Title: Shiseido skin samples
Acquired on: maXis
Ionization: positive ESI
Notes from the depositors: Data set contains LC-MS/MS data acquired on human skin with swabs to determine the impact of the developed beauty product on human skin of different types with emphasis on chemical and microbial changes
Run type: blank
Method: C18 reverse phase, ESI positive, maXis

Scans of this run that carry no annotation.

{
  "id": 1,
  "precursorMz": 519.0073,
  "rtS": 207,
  "mz": [153.0015, 229.9153, 250.9165, 328.8755, 335.8011, 346.7784, 351.9639, 371.8549, 380.8718, 384.9626, 388.4657, 396.8551, 409.3180, 438.8944, 449.9084, 465.8102, 467.3339, 478.9016, 480.5385, 489.4934, 498.4893, 499.0006, 507.4918, 507.9942, 508.5102, 508.8128, 511.0215, 516.5145],
  "intensity": [248, 144, 183, 219, 150, 159, 201, 226, 134, 123, 231, 183, 160, 150, 134, 242, 199, 144, 142, 134, 873, 126, 999, 401, 260, 141, 187, 155]
}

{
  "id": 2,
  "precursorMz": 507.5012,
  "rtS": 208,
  "mz": [235.1700, 266.8528, 311.8804, 314.8553, 322.8997, 339.9103, 359.9248, 363.8096, 370.8219, 374.8157, 380.9619, 390.8572, 399.8609, 404.4460, 410.8008, 410.8572, 414.8847, 427.8525, 440.8439, 442.4944, 449.2468, 465.9796, 487.1741, 488.8192, 498.4813, 498.9804, 499.8909],
  "intensity": [379, 411, 474, 259, 601, 436, 386, 341, 291, 379, 266, 221, 531, 576, 323, 500, 386, 639, 544, 360, 89, 247, 550, 500, 999, 127, 177]
}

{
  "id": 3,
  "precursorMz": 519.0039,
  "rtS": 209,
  "mz": [223.0549, 247.9266, 293.8947, 315.8344, 338.8714, 342.9237, 373.2426, 386.4694, 413.7998, 438.8460, 443.8967, 449.9460, 451.3646, 452.0543, 453.9754, 483.2116, 489.8252, 494.8064, 498.4877, 499.0041, 501.0109, 501.5036, 505.9451, 507.5018, 507.9991, 508.4894, 516.5004, 519.0104],
  "intensity": [47, 58, 79, 67, 60, 51, 49, 70, 66, 49, 49, 66, 60, 73, 50, 64, 75, 61, 393, 66, 52, 48, 55, 999, 264, 86, 223, 92]
}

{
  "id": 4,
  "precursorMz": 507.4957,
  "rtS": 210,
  "mz": [226.9908, 228.9326, 274.3418, 300.8366, 339.9465, 341.9362, 348.9756, 368.8904, 376.8195, 378.1032, 383.8495, 396.8743, 402.9442, 404.4955, 411.9802, 442.4922, 446.8649, 451.4908, 452.0725, 461.8774, 466.9104, 480.4886, 481.0471, 488.3329, 488.8055, 489.8088, 498.4890, 507.4939],
  "intensity": [74, 195, 146, 104, 125, 85, 108, 104, 207, 288, 216, 146, 123, 110, 93, 169, 114, 195, 129, 169, 165, 245, 119, 157, 106, 74, 656, 999]
}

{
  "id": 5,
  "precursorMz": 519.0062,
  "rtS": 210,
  "mz": [95.0086, 170.9697, 171.0106, 233.0810, 244.9389, 270.9218, 319.9362, 340.9232, 389.4415, 395.9714, 418.7739, 426.8388, 440.3483, 442.1534, 467.9700, 472.8139, 489.5973, 498.4967, 499.0080, 499.1285, 507.4950, 507.6561, 507.9968, 508.0229, 510.4947, 516.3635, 516.5015, 517.2994],
  "intensity": [103, 118, 98, 146, 128, 145, 273, 91, 125, 149, 94, 98, 127, 134, 124, 246, 234, 229, 199, 113, 999, 136, 330, 246, 213, 125, 103, 137]
}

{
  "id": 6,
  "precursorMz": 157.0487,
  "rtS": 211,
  "mz": [111.9610, 123.9622, 133.9809, 138.9890, 141.0554, 146.0556, 151.9885],
  "intensity": [822, 663, 864, 646, 999, 671, 134]
}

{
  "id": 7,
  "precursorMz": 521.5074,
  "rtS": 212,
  "mz": [153.0072, 225.0166, 227.9233, 241.9028, 247.9318, 259.9176, 337.9366, 370.7642, 378.8770, 386.4716, 413.9496, 437.9769, 450.8799, 451.5014, 459.0086, 459.3409, 486.9200, 490.7896, 490.8366, 498.4882, 498.9904, 499.1532, 499.7274, 507.5016, 508.0060, 508.9932, 509.9923, 516.4946],
  "intensity": [93, 95, 80, 99, 75, 80, 68, 65, 66, 112, 101, 92, 71, 121, 89, 80, 83, 76, 67, 407, 81, 93, 72, 999, 197, 89, 182, 123]
}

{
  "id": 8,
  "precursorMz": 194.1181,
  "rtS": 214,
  "mz": [133.0843, 138.9639, 154.1021, 154.1207, 156.9754, 156.9996, 158.9666, 174.9739, 176.9797, 184.1183, 194.1207],
  "intensity": [236, 236, 360, 270, 382, 323, 242, 999, 816, 239, 670]
}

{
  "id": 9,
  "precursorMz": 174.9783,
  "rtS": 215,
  "mz": [138.9651, 151.9375, 156.9662],
  "intensity": [999, 941, 232]
}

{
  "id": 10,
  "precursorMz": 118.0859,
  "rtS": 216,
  "mz": [118.0351, 118.0859],
  "intensity": [312, 999]
}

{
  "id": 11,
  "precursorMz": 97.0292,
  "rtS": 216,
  "mz": [78.9953, 79.9827, 80.0177],
  "intensity": [206, 999, 391]
}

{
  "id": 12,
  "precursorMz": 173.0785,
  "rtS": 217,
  "mz": [96.9940, 138.9409],
  "intensity": [999, 200]
}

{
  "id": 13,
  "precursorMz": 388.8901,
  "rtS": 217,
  "mz": [217.0037, 256.8975, 275.1539, 292.9001, 296.9436, 300.9041, 308.9104, 310.9149, 314.8522, 322.8469, 332.9274, 336.9012, 341.8583, 346.9254, 350.9489, 353.0059, 358.7330, 368.8830, 370.8864, 370.9686, 374.8201, 377.0021, 380.8515, 381.3485, 386.8767, 387.2057, 387.2467, 388.8921],
  "intensity": [212, 103, 271, 389, 292, 243, 308, 358, 386, 519, 339, 227, 305, 398, 212, 324, 81, 199, 906, 237, 125, 249, 243, 280, 159, 243, 146, 999]
}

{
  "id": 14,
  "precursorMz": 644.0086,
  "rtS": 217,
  "mz": [296.3471, 359.3008, 359.6865, 360.6691, 365.2657, 392.8365, 394.2842, 396.7123, 397.0373, 433.9203, 471.8115, 508.7654, 522.8307, 530.9575, 541.2744, 549.7756, 566.7642, 591.7369, 623.0314, 624.1160, 644.0009],
  "intensity": [53, 150, 40, 390, 226, 310, 240, 43, 83, 400, 220, 246, 240, 57, 220, 243, 450, 200, 133, 166, 999]
}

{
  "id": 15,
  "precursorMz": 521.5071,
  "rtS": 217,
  "mz": [225.1729, 265.8928, 273.0570, 284.8549, 284.8922, 292.9001, 316.8227, 330.9615, 331.9182, 337.3943, 339.8521, 340.9040, 348.9789, 386.4731, 395.4762, 448.3232, 464.2941, 466.8206, 474.3448, 480.4831, 498.4886, 498.5224, 498.9869, 507.4991, 508.0061, 509.5045, 509.9927, 519.5143],
  "intensity": [148, 164, 140, 186, 212, 262, 166, 198, 290, 230, 202, 146, 230, 192, 156, 150, 142, 216, 182, 202, 350, 180, 142, 999, 150, 166, 194, 192]
}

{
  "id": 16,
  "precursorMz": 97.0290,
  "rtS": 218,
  "mz": [78.0083],
  "intensity": [999]
}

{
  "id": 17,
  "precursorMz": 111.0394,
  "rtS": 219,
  "mz": [79.5172, 90.5269, 98.5098, 99.0157, 99.5336, 100.5092, 108.5304, 109.0383],
  "intensity": [424, 643, 957, 532, 999, 309, 51, 438]
}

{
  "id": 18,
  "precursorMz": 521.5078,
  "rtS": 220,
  "mz": [134.9888, 228.9133, 249.0120, 280.9081, 301.8340, 322.0178, 330.9548, 366.3772, 385.3720, 442.4829, 442.9871, 445.4152, 462.0342, 468.7906, 480.4970, 480.9359, 494.8325, 498.5029, 498.5865, 498.9998, 499.1028, 499.7904, 506.8338, 507.4975, 509.5007, 509.9926, 516.5056, 519.0144],
  "intensity": [91, 144, 145, 135, 118, 111, 129, 149, 132, 118, 104, 149, 125, 124, 141, 156, 103, 100, 132, 172, 107, 124, 93, 999, 120, 235, 352, 156]
}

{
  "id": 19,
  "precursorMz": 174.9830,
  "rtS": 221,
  "mz": [156.9780, 174.9804],
  "intensity": [129, 999]
}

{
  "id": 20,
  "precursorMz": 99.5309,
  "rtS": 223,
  "mz": [79.0181, 88.0251, 90.0084, 91.9655, 97.0314],
  "intensity": [537, 999, 738, 104, 760]
}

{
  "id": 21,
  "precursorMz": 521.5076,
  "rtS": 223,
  "mz": [207.0115, 227.9516, 300.9361, 315.0149, 330.9643, 393.8784, 413.7792, 427.8760, 433.4883, 441.2706, 450.3120, 451.4901, 464.8755, 473.8242, 479.0029, 479.9225, 480.5234, 489.7907, 498.4841, 499.0114, 502.9775, 507.5004, 508.0002, 511.5335, 516.5082, 517.0205, 519.0036, 519.5082],
  "intensity": [237, 285, 252, 234, 152, 261, 234, 322, 173, 216, 316, 197, 182, 310, 188, 161, 273, 231, 778, 228, 152, 999, 358, 170, 237, 380, 188, 410]
}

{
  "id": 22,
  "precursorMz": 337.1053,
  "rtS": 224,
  "mz": [188.9147, 251.1172, 265.1514, 282.8876, 297.8952, 309.9666, 316.1909, 316.8895, 320.9018, 320.9425, 337.1025],
  "intensity": [87, 63, 63, 72, 29, 64, 69, 79, 40, 185, 999]
}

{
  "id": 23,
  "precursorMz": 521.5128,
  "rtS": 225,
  "mz": [271.1136, 320.9240, 321.9264, 340.2964, 391.9325, 411.9741, 417.8684, 419.8369, 431.9454, 452.9361, 453.9497, 469.9348, 482.4950, 498.5067, 498.5541, 498.9966, 499.3587, 507.4978, 507.9908, 509.9915, 516.5091, 517.0230],
  "intensity": [82, 71, 74, 71, 63, 121, 130, 96, 65, 57, 117, 105, 134, 349, 82, 124, 41, 999, 86, 146, 224, 120]
}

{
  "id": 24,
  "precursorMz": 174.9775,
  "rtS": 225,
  "mz": [126.0020, 138.9680, 156.9610, 164.0660, 174.9774],
  "intensity": [59, 194, 106, 23, 999]
}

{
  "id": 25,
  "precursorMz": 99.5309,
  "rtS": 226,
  "mz": [82.9971, 87.0039, 88.0234],
  "intensity": [999, 935, 719]
}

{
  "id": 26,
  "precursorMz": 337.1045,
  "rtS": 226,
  "mz": [179.0789, 290.8944, 293.9303, 315.0736, 320.8832, 327.8775, 337.1052],
  "intensity": [59, 115, 99, 85, 110, 154, 999]
}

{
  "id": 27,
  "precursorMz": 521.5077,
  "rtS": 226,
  "mz": [212.0719, 259.9449, 308.9530, 319.9239, 321.9356, 331.8924, 332.8575, 341.9413, 359.1527, 375.8769, 424.0207, 425.8027, 433.9319, 436.9312, 437.8550, 445.1402, 450.4926, 454.9254, 460.4969, 480.4780, 486.9388, 498.4989, 498.9902, 502.2307, 505.4519, 507.4978, 508.0015, 518.9982],
  "intensity": [162, 102, 164, 126, 205, 175, 142, 112, 110, 230, 142, 152, 132, 189, 181, 132, 112, 138, 164, 274, 173, 999, 195, 126, 203, 914, 347, 376]
}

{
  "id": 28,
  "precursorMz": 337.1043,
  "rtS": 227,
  "mz": [101.0604, 127.0110, 193.0089, 230.9276, 233.0860, 240.9001, 279.8937, 282.2150, 283.8486, 290.9045, 292.8639, 332.8522, 333.3130, 337.1054],
  "intensity": [77, 90, 53, 57, 18, 88, 93, 38, 60, 85, 103, 48, 81, 999]
}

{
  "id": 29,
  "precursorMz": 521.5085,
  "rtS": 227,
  "mz": [241.9095, 259.9190, 271.0332, 297.9000, 319.9226, 328.8795, 342.9172, 350.9799, 375.0243, 395.4857, 400.9178, 424.8704, 429.7619, 436.0177, 450.8213, 451.4928, 451.9938, 452.1376, 453.9491, 498.4920, 498.9959, 501.0807, 506.8159, 507.4982, 507.9979, 509.4984, 509.9986, 516.9963],
  "intensity": [151, 203, 151, 190, 236, 161, 159, 194, 203, 176, 139, 136, 186, 147, 143, 244, 211, 182, 261, 999, 273, 153, 236, 871, 149, 238, 151, 190]
}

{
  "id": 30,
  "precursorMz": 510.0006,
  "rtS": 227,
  "mz": [189.9396, 232.9269, 250.9074, 291.9329, 301.9463, 331.7688, 339.1351, 341.9296, 351.3583, 368.9771, 372.8414, 391.8206, 398.8526, 402.1442, 433.9474, 436.8256, 443.8378, 451.4837, 451.9818, 456.9393, 488.9619, 490.8061, 498.4945, 498.9873, 507.5099, 507.8097, 507.9958, 508.4781],
  "intensity": [174, 129, 114, 163, 148, 148, 152, 146, 167, 217, 129, 206, 197, 148, 161, 274, 217, 159, 221, 137, 154, 165, 384, 206, 999, 159, 437, 133]
}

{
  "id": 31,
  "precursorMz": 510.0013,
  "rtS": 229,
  "mz": [95.0180, 171.0075, 268.9192, 284.8957, 291.8628, 298.9649, 315.8966, 361.8700, 366.3438, 367.8548, 394.7903, 433.4998, 447.0106, 447.4562, 448.8124, 453.9578, 472.0228, 473.9852, 479.2609, 489.3114, 492.7267, 498.4988, 498.9941, 499.1295, 499.4862, 507.4986, 507.5980, 507.9898],
  "intensity": [55, 49, 50, 59, 47, 51, 42, 77, 61, 42, 41, 49, 49, 60, 45, 42, 42, 54, 41, 74, 43, 199, 265, 42, 56, 999, 52, 116]
}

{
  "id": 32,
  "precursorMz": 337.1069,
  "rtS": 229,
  "mz": [135.0077, 152.0998, 282.8492, 303.1951, 304.9208, 312.9241, 318.9083, 318.9533, 337.1046],
  "intensity": [71, 102, 68, 64, 68, 82, 101, 96, 999]
}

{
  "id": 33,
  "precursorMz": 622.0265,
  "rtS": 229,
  "mz": [95.0843, 118.9943, 167.9433, 212.9119, 269.9331, 270.9205, 327.9273, 329.9655, 374.0271, 407.8643, 421.3225, 423.7706, 438.3578, 444.9575, 455.9821, 462.9369, 463.7795, 477.9889, 483.9653, 524.8063, 538.0833, 541.8116, 545.9597, 552.9376, 560.2418, 570.7988, 600.9750, 622.0264],
  "intensity": [78, 72, 80, 78, 97, 76, 120, 156, 90, 73, 76, 87, 110, 70, 90, 79, 86, 86, 75, 76, 133, 83, 68, 83, 106, 75, 77, 999]
}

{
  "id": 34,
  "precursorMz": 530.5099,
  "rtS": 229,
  "mz": [149.0672, 175.9866, 228.9133, 262.8396, 334.8622, 367.2172, 393.8375, 399.8243, 406.7634, 407.8047, 413.9254, 419.8354, 423.3538, 432.7797, 442.4915, 450.8253, 463.4805, 473.8047, 494.6789, 498.4982, 507.4940, 508.0250, 510.4998, 510.8072, 511.1667, 516.4989, 523.3804, 528.9854],
  "intensity": [153, 165, 207, 215, 113, 84, 226, 186, 165, 201, 161, 105, 205, 98, 153, 123, 196, 184, 125, 619, 999, 203, 249, 86, 125, 265, 157, 180]
}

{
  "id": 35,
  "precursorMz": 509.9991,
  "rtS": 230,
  "mz": [166.0303, 229.9243, 259.9336, 299.9346, 310.1075, 353.8604, 395.9793, 448.8878, 453.9476, 454.9220, 482.8712, 486.8530, 498.4933, 498.9920, 499.5004, 505.5619, 506.4066, 507.1333, 507.2894, 507.5048, 507.9977],
  "intensity": [105, 60, 59, 62, 69, 63, 125, 63, 149, 62, 95, 47, 550, 78, 164, 63, 75, 40, 69, 999, 242]
}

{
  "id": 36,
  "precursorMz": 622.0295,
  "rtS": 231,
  "mz": [165.9406, 212.9223, 236.8671, 245.9547, 248.0178, 267.9438, 274.9344, 285.9514, 288.9222, 309.9544, 314.8477, 319.0204, 351.9609, 373.9635, 391.9796, 409.9805, 413.9790, 415.9661, 418.9846, 464.8244, 466.8714, 477.9908, 482.7462, 523.7950, 540.0210, 564.9362, 566.8071, 622.0320],
  "intensity": [89, 61, 45, 50, 101, 120, 84, 59, 64, 53, 48, 47, 74, 46, 62, 103, 84, 65, 62, 73, 72, 79, 84, 68, 55, 67, 62, 999]
}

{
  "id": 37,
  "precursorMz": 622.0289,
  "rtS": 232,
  "mz": [164.9774, 168.8603, 228.9128, 245.9332, 269.9309, 274.9281, 287.9413, 290.9227, 327.8859, 333.8726, 351.8731, 359.7673, 365.1236, 387.2454, 393.9731, 394.1738, 398.9630, 404.7802, 485.3729, 488.3464, 496.8190, 522.7340, 524.8566, 540.0081, 548.2729, 570.9755, 582.7543, 622.0314],
  "intensity": [64, 71, 67, 60, 130, 76, 60, 71, 67, 69, 85, 60, 63, 72, 116, 57, 57, 96, 69, 57, 104, 72, 90, 192, 73, 60, 102, 999]
}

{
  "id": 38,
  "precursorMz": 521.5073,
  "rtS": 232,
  "mz": [121.0337, 210.9711, 281.8840, 304.9878, 309.9630, 318.9871, 357.9077, 368.8738, 377.8982, 395.9806, 413.9577, 418.9067, 425.0044, 433.9356, 443.2576, 453.0192, 453.9382, 462.9363, 480.9756, 482.7350, 498.4904, 499.0077, 501.2930, 504.8820, 507.4987, 507.9958, 509.9910, 516.4987],
  "intensity": [214, 160, 205, 181, 155, 190, 166, 149, 149, 276, 209, 155, 192, 177, 166, 170, 278, 175, 252, 160, 608, 222, 235, 188, 999, 244, 194, 162]
}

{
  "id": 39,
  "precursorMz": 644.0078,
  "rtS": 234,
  "mz": [332.8576, 368.8782, 374.8151, 386.7900, 392.3611, 401.4133, 414.8984, 468.3760, 469.0230, 490.8149, 546.7325, 549.4124, 551.8815, 554.7243, 555.0603, 563.7811, 586.4242, 594.0989, 601.1722, 601.3645, 623.1812, 644.0060],
  "intensity": [118, 185, 187, 128, 203, 183, 147, 220, 151, 65, 28, 124, 187, 88, 134, 106, 75, 173, 122, 57, 126, 999]
}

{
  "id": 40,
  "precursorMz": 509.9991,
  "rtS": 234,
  "mz": [95.0058, 150.9686, 229.9214, 242.8889, 290.8914, 306.8674, 320.9378, 321.9234, 336.8661, 342.8953, 349.9037, 370.8050, 382.3282, 383.7922, 432.8477, 442.9922, 451.9999, 462.3909, 466.8866, 491.0536, 492.8063, 492.9784, 496.0747, 498.4913, 499.0094, 507.5002, 507.5946, 507.9968],
  "intensity": [200, 187, 91, 115, 130, 113, 106, 87, 195, 107, 172, 185, 137, 189, 115, 165, 100, 237, 120, 120, 128, 137, 170, 999, 120, 665, 100, 204]
}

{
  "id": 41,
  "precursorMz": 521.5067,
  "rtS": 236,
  "mz": [232.9993, 247.9590, 254.9771, 267.0129, 317.9332, 321.9310, 342.8953, 383.2963, 395.4816, 407.8726, 424.4787, 433.9400, 442.4832, 454.9302, 463.8288, 465.4992, 471.8176, 480.5507, 490.4708, 498.4890, 499.0200, 501.8851, 503.0603, 507.4906, 507.6209, 507.9983, 510.8963, 516.5029],
  "intensity": [176, 98, 116, 134, 124, 136, 93, 117, 102, 112, 116, 121, 122, 90, 101, 121, 113, 142, 165, 110, 145, 105, 90, 999, 133, 435, 92, 126]
}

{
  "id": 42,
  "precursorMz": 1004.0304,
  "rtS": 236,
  "mz": [83.0284, 84.0862, 540.5231, 644.7163, 729.9690, 739.5919, 752.0849, 775.6848, 776.6761, 856.6617, 900.1617, 923.6290, 941.8934, 943.8541, 943.9795, 944.9985, 946.0323, 950.1592],
  "intensity": [81, 155, 60, 68, 63, 57, 100, 77, 63, 62, 129, 72, 62, 56, 999, 277, 102, 115]
}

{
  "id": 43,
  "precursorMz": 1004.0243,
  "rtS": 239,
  "mz": [474.7384, 500.8411, 658.9360, 689.6862, 706.7275, 736.6464, 769.6656, 797.6511, 863.6277, 877.5925, 922.0069, 943.9883, 944.9852, 949.9608],
  "intensity": [128, 95, 66, 77, 45, 77, 127, 71, 69, 119, 112, 999, 196, 56]
}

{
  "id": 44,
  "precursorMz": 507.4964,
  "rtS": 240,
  "mz": [83.0207, 245.8989, 245.9330, 254.8749, 311.9262, 312.1205, 312.9507, 321.9274, 335.8190, 343.0413, 352.2794, 377.4605, 391.8508, 395.4738, 404.4805, 419.8766, 433.9384, 450.8727, 452.7938, 454.9302, 466.8307, 466.9749, 488.7993, 496.5344, 498.5060, 498.9920, 499.5135, 507.5013],
  "intensity": [117, 77, 97, 78, 128, 94, 88, 133, 152, 132, 140, 90, 96, 174, 102, 86, 80, 98, 82, 76, 90, 98, 186, 84, 204, 93, 96, 999]
}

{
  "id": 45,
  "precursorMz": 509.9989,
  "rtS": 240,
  "mz": [188.9830, 228.9915, 239.9583, 246.9998, 258.8893, 313.1983, 320.9176, 330.9671, 332.8530, 340.9153, 383.0133, 391.0771, 429.9403, 440.0521, 442.6952, 442.9748, 449.5074, 450.8402, 451.9600, 452.4311, 460.5104, 490.9517, 498.4901, 502.5344, 507.4927, 507.5546, 508.0010],
  "intensity": [135, 122, 92, 114, 100, 60, 77, 79, 189, 105, 71, 87, 97, 69, 68, 127, 158, 92, 153, 164, 76, 134, 679, 64, 999, 155, 53]
}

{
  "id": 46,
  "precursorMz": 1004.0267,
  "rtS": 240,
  "mz": [84.9125, 326.1716, 452.2679, 511.2635, 686.1517, 710.2307, 717.8419, 763.4483, 789.9878, 804.9507, 852.9995, 909.0376, 921.9887, 943.9896, 944.9835, 945.9893, 972.6995, 1002.1754],
  "intensity": [97, 90, 91, 58, 116, 84, 88, 82, 68, 130, 42, 135, 73, 999, 135, 73, 55, 108]
}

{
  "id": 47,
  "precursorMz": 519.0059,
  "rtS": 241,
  "mz": [168.9727, 186.9895, 297.9662, 319.9302, 320.0614, 321.9329, 359.8763, 365.0461, 383.8392, 385.9877, 428.3356, 441.9995, 442.4973, 451.4889, 461.0023, 478.8528, 495.0108, 498.0301, 498.4897, 499.0029, 499.0422, 500.3456, 507.1278, 507.4952, 508.0042, 508.5028, 511.5925, 517.3021],
  "intensity": [341, 246, 215, 183, 255, 240, 278, 280, 209, 424, 243, 195, 295, 192, 175, 258, 180, 220, 990, 283, 295, 275, 172, 999, 455, 524, 275, 203]
}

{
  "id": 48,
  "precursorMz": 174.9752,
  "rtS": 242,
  "mz": [84.9649, 105.0385, 113.9639, 156.9704, 174.9732],
  "intensity": [87, 164, 116, 35, 999]
}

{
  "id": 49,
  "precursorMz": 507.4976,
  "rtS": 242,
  "mz": [188.9833, 257.9592, 285.1273, 305.2362, 307.3283, 319.9259, 324.8097, 329.8885, 334.8592, 339.9068, 339.9393, 375.7975, 377.7651, 386.4584, 394.8958, 417.2362, 422.9996, 436.7816, 447.2368, 451.4800, 452.8106, 455.5010, 462.7968, 469.1567, 498.5013, 498.5791, 503.8585, 507.4940],
  "intensity": [146, 200, 112, 88, 213, 69, 166, 396, 177, 166, 149, 181, 140, 103, 172, 144, 82, 99, 103, 127, 198, 65, 241, 153, 196, 190, 190, 999]
}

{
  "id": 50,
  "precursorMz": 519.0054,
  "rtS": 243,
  "mz": [95.0143, 96.0128, 176.9692, 229.9186, 236.9586, 245.9386, 246.9260, 250.9082, 321.8673, 328.8007, 363.8859, 368.8041, 372.7750, 378.9759, 411.9637, 418.2799, 433.4786, 437.9703, 438.8678, 464.3385, 480.1926, 498.4876, 499.0010, 499.7053, 501.1043, 507.4981, 508.0171, 508.5124],
  "intensity": [145, 108, 78, 91, 75, 83, 87, 96, 129, 83, 126, 80, 104, 100, 85, 104, 69, 74, 73, 127, 129, 402, 100, 62, 64, 999, 227, 102]
}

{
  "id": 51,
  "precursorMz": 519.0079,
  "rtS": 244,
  "mz": [83.9774, 186.9887, 207.0585, 231.8885, 256.9713, 259.9471, 301.2453, 332.8837, 337.9011, 373.8780, 413.9253, 433.9880, 440.4991, 451.4927, 454.9397, 462.9998, 498.4995, 498.5892, 498.9038, 499.0049, 500.9823, 504.5887, 507.4994, 508.0030, 508.4878, 510.6597, 516.4999, 519.0112],
  "intensity": [175, 111, 132, 154, 200, 116, 106, 168, 166, 123, 106, 209, 168, 116, 145, 137, 532, 178, 150, 159, 106, 116, 999, 402, 111, 115, 248, 322]
}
